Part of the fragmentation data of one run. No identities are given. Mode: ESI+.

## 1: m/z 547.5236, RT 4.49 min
539.0782	96
531.1208	308
530.1323	321
529.2290	101
528.1128	245
503.1618	250
502.1123	108
459.2079	120
313.0969	183
312.1091	999
309.1751	90
294.1276	174
265.1005	103
177.0879	122

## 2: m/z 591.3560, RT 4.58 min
575.1303	443
574.1230	971
573.1489	808
572.2281	999
560.4365	378
555.2184	446
547.2263	861
503.2083	955
353.1713	459
327.1492	337
309.0821	342
221.0171	509
218.8877	388
177.0474	930

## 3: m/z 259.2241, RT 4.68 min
242.1715	626
241.1307	208
239.1645	237
237.0532	269
235.8038	164
229.1214	170
214.9825	999
212.1467	298
198.0739	170
185.0842	145
178.9587	216
158.9590	151
144.0342	170
135.0529	212

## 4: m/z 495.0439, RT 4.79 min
487.7187	120
479.1854	204
478.3532	75
478.1389	253
477.1318	191
476.1346	326
475.2580	323
464.1462	82
449.1987	73
434.0426	78
433.1143	163
431.9886	84
259.9745	157
258.9864	999

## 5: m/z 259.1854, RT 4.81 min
257.3065	533
241.8439	382
241.0856	999
240.2758	415
240.0902	240
239.8037	412
235.7760	343
221.1467	246
214.1129	515
213.0524	389
199.9886	340
195.0773	228
189.0828	263
144.0678	276

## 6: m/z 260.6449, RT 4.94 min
243.0758	999
242.1893	879
241.0976	690
216.9734	814
215.0287	819
214.0218	360
213.0530	655
194.1336	382
186.9752	640
173.9330	492
146.0843	406
144.0843	616
136.1090	458
131.1467	364

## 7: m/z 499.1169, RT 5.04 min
483.1686	300
482.9874	411
482.1762	894
481.1904	999
480.9570	449
480.2046	772
479.9229	629
479.2137	716
465.1797	359
463.1846	517
461.9901	526
440.0159	336
436.1898	360
392.0282	341

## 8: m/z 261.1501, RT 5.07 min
243.1449	999
242.1224	456
235.0845	262
224.8983	206
224.2512	216
214.9489	408
203.9223	298
202.0352	314
201.0376	310
195.0440	233
160.1155	367
158.0213	250
149.0223	215
105.1100	220

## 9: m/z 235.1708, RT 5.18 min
219.9944	350
217.0771	808
216.0537	231
215.0798	531
211.0442	288
207.0621	999
193.0766	340
191.0434	894
190.0439	270
189.0858	605
165.0510	456
159.0413	291
158.0868	264
133.1578	223

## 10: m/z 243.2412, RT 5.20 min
225.1460	319
224.9931	656
224.1220	383
217.1778	364
202.8437	358
187.1686	678
186.9054	455
186.1020	822
184.1279	191
169.0214	261
168.0309	999
152.1126	240
134.9802	566
113.0425	437

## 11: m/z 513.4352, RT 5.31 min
505.1741	57
496.1010	41
494.0589	43
486.1983	83
414.6782	111
414.1470	312
374.1178	107
373.1310	467
356.0847	65
355.1051	142
246.0614	53
245.0567	999
199.1149	62
171.1574	51

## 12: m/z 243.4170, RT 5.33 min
229.0531	335
227.0038	370
225.0914	286
224.0756	296
217.9593	175
189.2094	192
186.1241	828
182.0234	311
173.1797	222
168.0822	291
161.9292	318
135.0325	999
122.1498	422
107.9593	315

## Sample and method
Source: Fungi
MS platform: amaZon X
Preparation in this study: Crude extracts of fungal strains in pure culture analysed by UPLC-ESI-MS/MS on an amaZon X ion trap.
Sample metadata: material: crude extract of pure fungal culture; setting: root endosphere isolate; method: UPLC-ESI-MS/MS, amaZon X
Study: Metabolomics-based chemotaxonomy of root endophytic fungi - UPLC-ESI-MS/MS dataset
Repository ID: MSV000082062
